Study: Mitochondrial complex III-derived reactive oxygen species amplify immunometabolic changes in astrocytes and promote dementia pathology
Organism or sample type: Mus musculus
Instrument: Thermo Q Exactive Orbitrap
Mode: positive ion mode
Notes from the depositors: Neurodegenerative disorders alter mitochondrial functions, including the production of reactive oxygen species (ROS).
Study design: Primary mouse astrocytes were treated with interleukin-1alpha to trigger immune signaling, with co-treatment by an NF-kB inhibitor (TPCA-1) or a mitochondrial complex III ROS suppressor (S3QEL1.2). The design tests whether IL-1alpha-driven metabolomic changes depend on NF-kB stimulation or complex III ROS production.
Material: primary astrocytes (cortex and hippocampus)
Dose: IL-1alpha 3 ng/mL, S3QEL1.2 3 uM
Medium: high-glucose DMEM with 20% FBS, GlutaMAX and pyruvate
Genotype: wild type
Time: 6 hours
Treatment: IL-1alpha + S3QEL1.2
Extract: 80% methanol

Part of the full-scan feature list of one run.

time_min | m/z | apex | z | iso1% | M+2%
13.18 | 811.603 | 7.1e4 | 1 | 76 | -
13.18 | 809.587 | 6.0e4 | - | - | -
13.18 | 732.608 | 5.6e4 | - | - | -
13.18 | 608.003 | 5.1e4 | - | - | -
13.18 | 710.219 | 4.9e4 | - | - | -
13.18 | 706.537 | 4.6e4 | - | - | -
13.18 | 126.091 | 3.7e4 | - | - | -
13.18 | 212.105 | 3.4e4 | - | - | -
13.18 | 184.045 | 3.1e4 | - | - | -
13.20 | 546.998 | 4.3e5 | 1 | 26 | 15
13.20 | 589.992 | 1.5e5 | 1 | 34 | 21
13.20 | 263.027 | 1.5e5 | 1 | 14 | -
13.20 | 788.615 | 1.4e5 | 1 | 42 | -
13.20 | 631.020 | 1.3e5 | 1 | 28 | -
13.20 | 348.070 | 1.2e5 | - | - | -
13.20 | 589.009 | 1.2e5 | - | - | -
13.20 | 703.573 | 1.0e5 | - | - | -
13.20 | 333.057 | 8.8e4 | - | - | -
13.20 | 181.028 | 6.1e4 | - | - | -
13.20 | 244.033 | 6.1e4 | - | - | -
13.20 | 199.180 | 5.8e4 | - | - | -
13.20 | 649.929 | 5.1e4 | - | - | -
13.20 | 787.667 | 5.0e4 | - | - | -
13.20 | 136.056 | 3.8e4 | - | - | -
13.20 | 222.055 | 3.6e4 | - | - | -
13.20 | 815.693 | 3.5e4 | - | - | -
13.20 | 255.097 | 3.5e4 | - | - | -
13.20 | 836.614 | 3.1e4 | - | - | -
13.22 | 194.084 | 4.2e5 | - | - | -
13.22 | 183.061 | 1.4e5 | - | - | -
13.22 | 366.096 | 1.1e5 | - | - | -
13.22 | 786.599 | 1.0e5 | 1 | 46 | -
13.22 | 237.196 | 7.8e4 | - | - | -
13.22 | 782.568 | 7.1e4 | - | - | -
13.22 | 124.024 | 6.1e4 | - | - | -
13.22 | 351.068 | 5.2e4 | - | - | -
13.22 | 262.050 | 4.5e4 | - | - | -
13.22 | 326.107 | 4.5e4 | - | - | -
13.22 | 568.065 | 3.6e4 | - | - | -
13.22 | 360.140 | 3.3e4 | - | - | -
13.22 | 191.066 | 3.2e4 | - | - | -
13.22 | 157.097 | 3.1e4 | - | - | -
13.24 | 734.568 | 2.7e5 | - | - | -
13.24 | 166.051 | 1.3e5 | - | - | -
13.24 | 225.072 | 1.3e5 | - | - | -
13.24 | 810.599 | 1.3e5 | - | - | -
13.24 | 731.605 | 1.0e5 | - | - | -
13.24 | 291.118 | 7.7e4 | - | - | -
13.24 | 398.068 | 7.5e4 | - | - | -
13.24 | 207.078 | 7.4e4 | - | - | -
13.24 | 710.076 | 7.3e4 | - | - | -
13.24 | 137.059 | 5.4e4 | - | - | -
13.24 | 668.974 | 5.2e4 | - | - | -
13.24 | 375.224 | 4.8e4 | - | - | -
13.24 | 994.308 | 4.7e4 | - | - | -
13.24 | 758.569 | 4.7e4 | 1 | 59 | -
13.24 | 240.142 | 3.7e4 | - | - | -
13.24 | 606.982 | 3.1e4 | - | - | -
13.24 | 774.599 | 3.1e4 | - | - | -
13.26 | 551.952 | 6.5e4 | - | - | -
13.26 | 621.569 | 3.9e4 | - | - | -
13.26 | 308.109 | 3.8e4 | - | - | -
13.26 | 188.115 | 3.8e4 | - | - | -
13.26 | 784.583 | 3.7e4 | - | - | -
13.28 | 97.028 | 4.8e4 | - | - | -
13.28 | 259.113 | 3.8e4 | - | - | -
13.28 | 224.128 | 3.4e4 | - | - | -
13.28 | 783.571 | 3.4e4 | - | - | -
13.28 | 113.034 | 3.2e4 | - | - | -
13.30 | 912.004 | 1.4e5 | 1 | 29 | -
13.30 | 813.683 | 1.2e5 | - | - | -
13.30 | 808.584 | 6.5e4 | - | - | -
13.30 | 298.114 | 6.1e4 | - | - | -
13.30 | 241.154 | 5.6e4 | - | - | -
13.30 | 502.986 | 3.6e4 | - | - | -
13.30 | 809.010 | 3.3e4 | - | - | -
13.30 | 311.090 | 3.2e4 | - | - | -
13.30 | 156.102 | 3.1e4 | - | - | -
13.32 | 278.063 | 2.3e5 | - | - | -
13.32 | 567.062 | 2.3e5 | - | - | -
13.32 | 243.026 | 1.7e5 | - | - | -
13.32 | 225.016 | 1.6e5 | - | - | -
13.32 | 704.577 | 4.9e4 | - | - | -
13.32 | 284.052 | 4.3e4 | - | - | -
13.32 | 759.636 | 4.2e4 | 1 | 51 | -
13.32 | 538.083 | 3.6e4 | - | - | -
13.34 | 205.155 | 2.7e5 | 1 | 12 | -
13.34 | 127.039 | 1.5e5 | - | - | -
13.34 | 665.038 | 1.0e5 | - | - | -
13.34 | 309.165 | 6.6e4 | - | - | -
13.34 | 768.032 | 5.6e4 | - | - | -
13.34 | 207.005 | 4.6e4 | - | - | -
13.34 | 81.033 | 3.4e4 | - | - | -
13.37 | 589.044 | 3.6e5 | 1 | 16 | -
13.37 | 334.124 | 4.7e4 | - | - | -
13.39 | 283.019 | 1.5e5 | - | - | -
13.41 | 611.025 | 6.2e4 | - | - | -
13.43 | 669.917 | 3.5e4 | - | - | -
13.47 | 744.082 | 2.4e5 | 1 | 28 | 8
13.47 | 426.991 | 1.1e5 | - | - | -
13.47 | 416.860 | 9.6e4 | - | - | -
13.47 | 433.886 | 5.3e4 | - | - | -
13.47 | 353.920 | 4.3e4 | - | - | -
13.49 | 438.842 | 1.2e5 | - | - | -
13.49 | 551.968 | 5.4e4 | - | - | -
13.49 | 645.130 | 3.6e4 | - | - | -
13.51 | 118.082 | 4.9e4 | - | - | -
13.53 | 358.876 | 1.3e5 | - | - | -
13.53 | 336.894 | 1.1e5 | - | - | -
13.55 | 262.907 | 1.3e5 | - | - | -
13.55 | 338.901 | 5.1e4 | - | - | -
13.55 | 460.823 | 4.7e4 | - | - | -
13.55 | 540.833 | 4.6e4 | - | - | -
13.55 | 159.040 | 3.8e4 | - | - | -
13.55 | 460.867 | 3.4e4 | - | - | -
13.58 | 177.050 | 3.0e5 | 1 | 5 | -
13.58 | 416.872 | 1.7e5 | - | - | -
13.58 | 240.925 | 1.5e5 | - | - | -
13.58 | 414.884 | 1.4e5 | 1 | 15 | -
13.58 | 380.857 | 1.2e5 | - | - | -
13.58 | 369.249 | 9.7e4 | - | - | -
13.58 | 436.866 | 6.7e4 | - | - | -
13.58 | 438.855 | 5.9e4 | - | - | -
13.58 | 460.837 | 4.4e4 | - | - | -
13.58 | 478.835 | 4.3e4 | - | - | -
13.58 | 195.005 | 3.5e4 | - | - | -
13.58 | 360.883 | 3.5e4 | - | - | -
13.60 | 176.037 | 4.1e5 | - | - | -
13.60 | 134.045 | 2.6e5 | - | - | -
13.60 | 183.975 | 1.3e5 | - | - | -
13.60 | 199.032 | 9.8e4 | - | - | -
13.60 | 627.200 | 9.3e4 | 1 | 29 | -
13.60 | 158.922 | 5.7e4 | - | - | -
13.60 | 402.977 | 4.2e4 | - | - | -
13.62 | 103.087 | 2.7e5 | - | - | -
13.62 | 295.996 | 2.0e5 | - | - | -
13.64 | 261.037 | 3.5e5 | 1 | 9 | -
13.64 | 375.114 | 3.8e4 | - | - | -
13.66 | 263.087 | 1.8e5 | 1 | 12 | -
13.68 | 404.025 | 2.9e5 | 1 | 10 | -
13.68 | 105.074 | 5.5e4 | - | - | -
13.70 | 426.007 | 5.7e4 | - | - | -
13.70 | 118.083 | 5.4e4 | - | - | -
13.70 | 70.569 | 3.3e4 | - | - | -
13.70 | 308.076 | 3.2e4 | - | - | -
13.72 | 657.122 | 1.1e5 | 1 | 24 | -
13.72 | 179.128 | 6.9e4 | - | - | -
13.74 | 247.094 | 1.1e5 | - | - | -
13.74 | 306.075 | 5.2e4 | - | - | -
13.74 | 324.086 | 4.8e4 | - | - | -
13.74 | 308.109 | 3.6e4 | - | - | -
13.74 | 274.103 | 3.2e4 | - | - | -
13.77 | 366.096 | 2.6e5 | 1 | 12 | -
13.77 | 147.113 | 2.1e5 | - | - | -
13.77 | 298.187 | 1.5e5 | - | - | -
13.77 | 248.076 | 1.3e5 | - | - | -
13.77 | 248.143 | 1.0e5 | - | - | -
13.77 | 340.081 | 9.9e4 | - | - | -
13.77 | 70.570 | 3.6e4 | - | - | -
13.77 | 319.113 | 3.5e4 | - | - | -
13.77 | 733.108 | 3.5e4 | - | - | -
13.79 | 357.249 | 2.6e5 | 1 | 20 | -
13.79 | 588.073 | 6.1e4 | - | - | -
13.79 | 651.115 | 5.4e4 | - | - | -
13.79 | 276.119 | 3.5e4 | - | - | -
13.83 | 799.151 | 1.2e5 | 1 | 31 | -
13.83 | 249.072 | 8.0e4 | - | - | -
13.83 | 843.115 | 4.4e4 | - | - | -
13.83 | 323.078 | 3.9e4 | - | - | -
13.83 | 484.116 | 3.3e4 | - | - | -
13.85 | 192.050 | 2.6e5 | 1 | 8 | -
13.85 | 304.025 | 1.2e5 | - | - | -
13.85 | 821.134 | 6.9e4 | 1 | 31 | -
13.85 | 504.888 | 6.4e4 | - | - | -
13.87 | 204.027 | 3.1e5 | - | - | -
13.87 | 228.026 | 1.8e5 | - | - | -
13.87 | 372.993 | 1.4e5 | - | - | -
13.87 | 394.975 | 1.4e5 | - | - | -
13.87 | 140.011 | 7.2e4 | - | - | -
13.87 | 264.977 | 4.7e4 | - | - | -
13.89 | 140.995 | 1.6e5 | - | - | -
13.89 | 416.956 | 1.4e5 | - | - | -
13.89 | 182.021 | 6.3e4 | - | - | -
13.89 | 404.923 | 5.7e4 | - | - | -
13.89 | 271.990 | 5.5e4 | - | - | -
13.89 | 406.912 | 4.4e4 | - | - | -
13.89 | 118.083 | 3.9e4 | - | - | -
13.89 | 418.920 | 3.8e4 | - | - | -
13.89 | 224.956 | 3.3e4 | - | - | -
13.89 | 347.973 | 3.3e4 | - | - | -
13.91 | 344.943 | 6.2e4 | - | - | -
13.91 | 413.965 | 4.7e4 | - | - | -
13.93 | 328.941 | 1.4e5 | - | - | -
13.93 | 556.137 | 1.2e5 | - | - | -
13.93 | 326.933 | 6.4e4 | - | - | -
13.93 | 348.915 | 5.3e4 | - | - | -
13.93 | 246.938 | 4.4e4 | - | - | -
13.93 | 440.902 | 4.0e4 | - | - | -
13.93 | 526.871 | 3.8e4 | - | - | -
13.93 | 446.892 | 3.2e4 | - | - | -
